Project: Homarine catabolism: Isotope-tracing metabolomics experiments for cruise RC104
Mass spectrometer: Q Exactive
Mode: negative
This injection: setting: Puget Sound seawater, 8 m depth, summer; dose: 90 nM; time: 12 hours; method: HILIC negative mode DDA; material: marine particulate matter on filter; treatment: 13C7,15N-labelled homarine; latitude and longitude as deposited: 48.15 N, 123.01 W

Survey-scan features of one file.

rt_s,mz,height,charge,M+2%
1144,284.267,1.2e4,-,-
1146,212.236,3.4e4,-,-
1146,264.943,2.1e4,-,-
1146,253.902,1.7e4,-,-
1147,105.935,1.8e4,-,-
1148,249.912,1.6e4,-,-
1148,242.905,1.3e4,-,-
1149,142.962,2.8e4,-,-
1149,136.978,1.5e4,-,-
1149,256.890,1.3e4,-,-
1149,96.044,1.2e4,-,-
1151,205.073,1.8e4,-,-
1151,230.954,1.4e4,-,-
1152,121.028,2.7e4,-,-
1152,261.913,2.6e4,-,-
1152,115.029,1.7e4,-,-
1152,122.966,1.4e4,-,-
1152,147.055,1.4e4,-,-
1153,158.071,1.6e4,-,-
1153,108.044,1.3e4,-,-
1155,109.076,2.8e4,-,-
1155,162.077,2.2e4,-,-
1155,156.938,1.6e4,-,-
1155,290.922,1.3e4,-,-
1155,250.922,1.2e4,-,-
1156,212.874,6.8e4,-,-
1156,211.279,6.6e4,-,-
1156,212.017,5.1e4,-,-
1156,211.911,4.5e4,-,-
1156,228.069,1.9e4,-,-
1156,102.987,1.8e4,-,-
1156,135.035,1.8e4,-,-
1156,117.091,1.6e4,-,-
1156,262.912,1.5e4,-,-
1156,143.070,1.3e4,-,-
1157,61.036,4.2e4,-,-
1157,61.002,3.0e4,-,-
1157,61.026,2.3e4,-,-
1157,146.096,2.2e4,-,-
1157,211.787,2.2e4,-,-
1157,212.025,2.1e4,-,-
1157,112.998,2.1e4,-,-
1157,235.121,1.5e4,-,-
1157,231.967,1.3e4,-,-
1157,71.012,1.3e4,-,-
1157,180.077,1.2e4,-,-
1158,141.000,8.5e4,-,-
1158,75.007,7.5e4,-,-
1158,193.972,2.3e4,-,-
1158,149.054,1.8e4,-,-
1158,176.057,1.6e4,-,-
1158,152.034,1.6e4,-,-
1158,123.030,1.5e4,-,-
1159,113.034,4.9e4,-,-
1159,256.946,4.6e4,-,-
1159,212.132,3.8e4,-,-
1159,270.065,2.1e4,-,-
1159,72.008,1.9e4,-,-
1159,76.997,1.6e4,-,-
1159,157.011,1.4e4,-,-
1159,274.922,1.4e4,-,-
1159,84.044,1.3e4,-,-
1159,152.954,1.2e4,-,-
1161,264.412,1.6e4,-,-
1162,211.279,4.9e4,-,-
1162,245.913,2.3e4,-,-
1163,148.112,4.9e4,-,-
1163,212.131,4.5e4,-,-
1165,271.900,2.2e4,-,-
1166,92.049,4.6e4,-,-
1166,274.909,2.3e4,-,-
1166,215.993,2.2e4,-,-
1166,117.045,2.0e4,-,-
1166,262.901,1.9e4,-,-
1166,169.051,1.5e4,-,-
1167,61.017,6.9e4,-,-
1167,274.944,1.6e4,-,-
1169,61.115,9.2e4,-,-
1169,90.008,7.9e4,-,-
1169,191.975,6.0e4,-,-
1169,76.987,5.4e4,-,-
1169,94.003,5.2e4,-,-
1169,160.062,3.7e4,-,-
1169,76.003,3.5e4,-,-
1169,154.061,3.4e4,-,-
1169,158.046,3.3e4,-,-
1169,149.054,3.2e4,-,-
1169,204.088,2.9e4,-,-
1169,228.088,2.8e4,-,-
1169,94.040,2.6e4,-,-
1169,149.035,2.5e4,-,-
1169,191.093,2.4e4,-,-
1169,137.071,2.3e4,-,-
1169,115.014,2.2e4,-,-
1169,147.055,2.2e4,-,-
1169,159.030,2.0e4,-,-
1169,230.104,1.9e4,-,-
1169,215.082,1.9e4,-,-
1169,146.046,1.6e4,-,-
1169,61.043,1.4e4,-,-
1170,173.103,5.9e4,-,-
1170,211.279,4.9e4,-,-
1170,121.028,3.2e4,-,-
1170,228.069,2.1e4,-,-
1170,326.875,1.4e4,-,-
1170,114.985,1.3e4,-,-
1171,254.913,1.9e4,-,-
1172,195.947,1.2e4,-,-
1173,138.030,4.5e4,-,-
1173,238.948,3.0e4,-,-
1173,316.901,2.0e4,-,-
1173,73.016,2.0e4,-,-
1173,135.038,1.5e4,-,-
1173,264.910,1.3e4,-,-
1173,61.009,1.2e4,-,-
1175,116.024,5.8e4,-,-
1175,164.938,3.1e4,-,-
1175,121.028,3.0e4,-,-
1175,147.030,2.6e4,-,-
1175,156.056,2.5e4,-,-
1175,153.029,2.0e4,-,-
1175,118.003,1.9e4,-,-
1175,122.071,1.9e4,-,-
1175,99.055,1.5e4,-,-
1175,289.958,1.3e4,-,-
1175,235.121,1.2e4,-,-
1176,261.913,2.1e4,-,-
1176,211.066,1.6e4,-,-
1176,222.914,1.3e4,-,-
1179,61.016,6.4e4,-,-
1179,133.059,2.7e4,-,-
1179,102.987,1.6e4,-,-
1179,200.057,1.6e4,-,-
1179,92.974,1.6e4,-,-
1179,82.048,1.3e4,-,-
1179,211.062,1.3e4,-,-
1179,158.071,1.2e4,-,-
1180,166.951,1.7e4,-,-
1181,242.423,1.3e4,-,-
1181,316.901,1.3e4,-,-
1184,220.916,1.6e4,-,-
1184,237.124,1.3e4,-,-
1184,251.921,1.3e4,-,-
1184,271.900,1.3e4,-,-
1185,93.044,1.9e4,-,-
1185,61.004,1.4e4,-,-
1186,121.028,3.2e4,-,-
1186,206.162,1.5e4,-,-
1188,227.057,1.6e4,-,-
1188,212.361,1.3e4,-,-
1189,263.911,2.2e4,-,-
1189,255.923,1.6e4,-,-
1190,211.279,4.7e4,-,-
1190,212.131,3.6e4,-,-
1190,118.008,3.3e4,-,-
1190,160.953,1.6e4,-,-
1192,262.413,2.0e4,-,-
1192,274.909,1.9e4,-,-
1192,256.890,1.4e4,-,-
1192,265.910,1.3e4,-,-
1193,150.958,4.7e4,-,-
1193,92.966,2.0e4,-,-
1193,232.924,1.7e4,-,-
1195,208.949,4.2e4,-,-
1195,228.933,1.9e4,-,-
1195,168.960,1.3e4,-,-
1195,187.930,1.2e4,-,-
1196,133.040,6.0e4,-,-
1196,161.046,5.7e4,-,-
1196,116.024,5.3e4,-,-
1196,84.019,4.2e4,-,-
1196,165.077,3.6e4,-,-
1196,137.046,3.0e4,-,-
1196,183.067,2.5e4,-,-
1196,174.078,2.4e4,-,-
1196,169.051,2.3e4,-,-
1196,168.040,2.1e4,-,-
1196,155.045,2.0e4,-,-
1196,180.077,1.9e4,-,-
1196,182.056,1.9e4,-,-
1196,97.003,1.7e4,-,-
1196,219.088,1.7e4,-,-
1196,172.070,1.6e4,-,-
1196,108.044,1.6e4,-,-
1196,102.018,1.3e4,-,-
1196,218.068,1.3e4,-,-
1196,72.992,1.2e4,-,-
1197,93.008,9.1e4,-,-
1197,66.008,8.4e4,-,-
1197,90.008,7.2e4,-,-
1197,76.987,5.8e4,-,-
1197,139.050,4.7e4,-,-
1197,146.035,4.6e4,-,-
1197,187.062,4.6e4,-,-
1197,172.062,4.2e4,-,-
1197,69.008,4.0e4,-,-
1197,178.061,3.4e4,-,-
1197,117.019,3.3e4,-,-
1197,191.057,3.3e4,-,-
1197,135.030,3.1e4,-,-
1197,151.061,3.0e4,-,-
1197,115.029,2.4e4,-,-
1197,176.082,2.0e4,-,-
1197,177.041,2.0e4,-,-
1197,217.072,1.8e4,-,-
1197,164.065,1.7e4,-,-
1197,124.014,1.6e4,-,-
1197,230.104,1.6e4,-,-
1197,314.881,1.5e4,-,-
1197,119.035,1.4e4,-,-
1198,120.019,4.6e4,-,-
1198,94.003,4.4e4,-,-
1198,201.077,3.2e4,-,-
1198,89.013,3.1e4,-,-
1198,188.057,2.9e4,-,-
1198,117.045,2.1e4,-,-
1198,149.035,1.9e4,-,-
1198,153.029,1.6e4,-,-
1198,134.985,1.3e4,-,-
1199,79.029,2.0e4,-,-
1199,61.026,1.9e4,-,-
1199,135.038,1.6e4,-,-
1199,156.040,1.6e4,-,-
1199,155.035,1.4e4,-,-
1199,157.011,1.4e4,-,-
1201,61.115,7.7e4,-,-
1201,211.279,4.2e4,-,-
1201,122.966,1.3e4,-,-
1201,211.939,1.3e4,-,-
1202,121.028,2.8e4,-,-
1202,210.078,1.9e4,-,-
1202,254.912,1.7e4,-,-
1202,121.059,1.7e4,-,-
1202,290.922,1.7e4,-,-
1202,203.057,1.4e4,-,-
1202,340.916,1.2e4,-,-
1202,222.914,1.2e4,-,-
1203,61.017,7.1e4,-,-
1203,116.927,4.7e4,-,-
1203,298.903,1.8e4,-,-
1203,166.951,1.3e4,-,-
1205,275.907,1.5e4,-,-
1205,136.939,1.5e4,-,-
1206,250.922,2.1e4,-,-
1206,171.138,2.1e4,-,-
1206,199.170,1.7e4,-,-
1206,230.954,1.6e4,-,-
1206,92.974,1.3e4,-,-
1207,304.886,1.9e4,-,-
1207,220.944,1.8e4,-,-
1209,159.030,1.7e4,-,-
1209,126.018,1.6e4,-,-
1209,167.056,1.6e4,-,-
1209,115.029,1.5e4,-,-
1209,192.975,1.4e4,-,-
1209,123.038,1.2e4,-,-
1210,115.014,1.7e4,-,-
1210,271.900,1.7e4,-,-
1210,168.077,1.6e4,-,-
1210,61.026,1.4e4,-,-
1211,257.947,2.4e4,-,-
1211,235.121,1.9e4,-,-
1213,107.037,2.6e4,-,-
1213,273.925,1.5e4,-,-
1214,85.003,1.2e4,-,-
1215,76.997,1.5e4,-,-
1216,212.017,3.3e4,-,-
1216,300.924,1.5e4,-,-
1218,251.422,1.3e4,-,-
1219,61.017,7.7e4,-,-
1219,298.903,1.4e4,-,-
1220,293.176,1.2e4,-,-
1222,61.115,7.9e4,-,-
1222,71.012,1.6e4,-,-
1223,211.279,4.3e4,-,-
1223,269.901,1.3e4,-,-
1224,85.039,1.8e4,-,-
1224,148.062,1.6e4,-,-
1224,192.077,1.3e4,-,-
1225,212.132,3.1e4,-,-
1225,245.913,2.8e4,-,-
1225,227.057,1.5e4,-,-
1225,253.902,1.3e4,-,-
1225,220.916,1.3e4,-,-
1225,203.057,1.2e4,-,-
1227,61.018,5.9e4,-,-
1227,206.162,1.5e4,-,-
1227,322.918,1.5e4,-,-
1227,168.077,1.2e4,-,-
1228,274.909,2.1e4,-,-
1228,107.037,1.9e4,-,-
1228,356.894,1.6e4,-,-
1228,200.057,1.4e4,-,-
1228,228.933,1.3e4,-,-
1229,121.028,3.7e4,-,-
1229,235.121,2.1e4,-,-
1229,187.930,1.5e4,-,-
1231,230.967,3.3e4,-,-
1231,80.010,2.7e4,-,-
1231,102.987,1.8e4,-,-
1231,119.035,1.7e4,-,-
1231,204.088,1.5e4,-,-
1231,237.124,1.4e4,-,-
1232,280.905,1.9e4,-,-
1232,222.914,1.4e4,-,-
1234,143.035,1.8e4,-,-
1234,177.041,1.5e4,-,-
1234,153.066,1.2e4,-,-
1235,61.017,8.4e4,-,-
1236,61.115,8.7e4,-,-
1236,61.026,1.9e4,-,-
1236,262.912,1.7e4,-,-
1237,212.025,1.7e4,-,-
1237,172.969,1.7e4,-,-
1237,136.978,1.6e4,-,-
1238,184.006,1.8e4,-,-
1238,221.444,1.4e4,-,-
1238,207.088,1.4e4,-,-
1240,150.958,4.7e4,-,-
1240,176.057,1.9e4,-,-
1240,262.413,1.7e4,-,-
1240,115.029,1.7e4,-,-
1240,168.040,1.7e4,-,-
1240,199.062,1.6e4,-,-
1240,155.035,1.4e4,-,-
1241,157.011,1.7e4,-,-
1241,105.935,1.5e4,-,-
1243,200.953,2.0e4,-,-
1243,61.003,1.9e4,-,-
1244,174.973,3.2e4,-,-
1244,152.034,2.2e4,-,-
1244,164.065,1.7e4,-,-
1244,265.910,1.5e4,-,-
1244,225.089,1.4e4,-,-
1244,206.162,1.4e4,-,-
1244,124.059,1.2e4,-,-
1245,61.115,9.0e4,-,-
1245,254.912,1.7e4,-,-
1245,319.885,1.3e4,-,-
1245,92.013,1.3e4,-,-
1245,229.915,1.2e4,-,-
1248,203.928,2.2e4,-,-
1248,156.938,1.7e4,-,-
1250,290.922,1.3e4,-,-
1251,235.121,1.5e4,-,-
1251,92.974,1.4e4,-,-
1253,212.236,3.2e4,-,-
1253,304.886,1.5e4,-,-
1253,192.976,1.3e4,-,-
1253,232.964,1.3e4,-,-
1253,296.897,1.2e4,-,-
1256,155.045,1.6e4,-,-
1256,126.018,1.5e4,-,-
1256,250.922,1.4e4,-,-
1256,96.044,1.3e4,-,-
1256,119.035,1.3e4,-,-
1256,127.014,1.3e4,-,-
1256,264.412,1.2e4,-,-
1257,224.935,2.0e4,-,-
1257,316.901,1.9e4,-,-
1257,172.969,1.8e4,-,-
1257,143.035,1.2e4,-,-
1258,121.028,2.8e4,-,-
1258,242.921,1.5e4,-,-
1258,136.014,1.2e4,-,-
1259,141.000,6.8e4,-,-
1259,211.911,3.8e4,-,-
1259,261.913,2.6e4,-,-
1259,356.894,1.5e4,-,-
1260,98.948,1.8e4,-,-
1260,232.924,1.4e4,-,-
1262,121.059,1.7e4,-,-
1263,61.115,8.8e4,-,-
1263,254.913,1.7e4,-,-
1263,228.933,1.5e4,-,-
1265,137.054,1.7e4,-,-
1265,225.089,1.6e4,-,-
1265,212.025,1.4e4,-,-
1266,171.067,9.0e4,1,-
1266,90.008,7.9e4,-,-
1266,117.019,4.2e4,-,-
1266,79.029,2.2e4,-,-
1266,219.088,2.2e4,-,-
1266,196.062,1.6e4,-,-
1266,188.093,1.3e4,-,-
1267,147.030,3.7e4,-,-
1267,263.911,3.3e4,-,-
1267,109.076,2.7e4,-,-
1267,270.065,2.1e4,-,-
1267,147.055,1.9e4,-,-
1267,123.038,1.8e4,-,-
1267,119.035,1.7e4,-,-
1267,112.050,1.6e4,-,-
1267,190.061,1.5e4,-,-
1267,155.035,1.5e4,-,-
1267,72.992,1.5e4,-,-
1267,143.045,1.5e4,-,-
1267,143.035,1.3e4,-,-
1267,160.070,1.3e4,-,-
1267,304.886,1.3e4,-,-
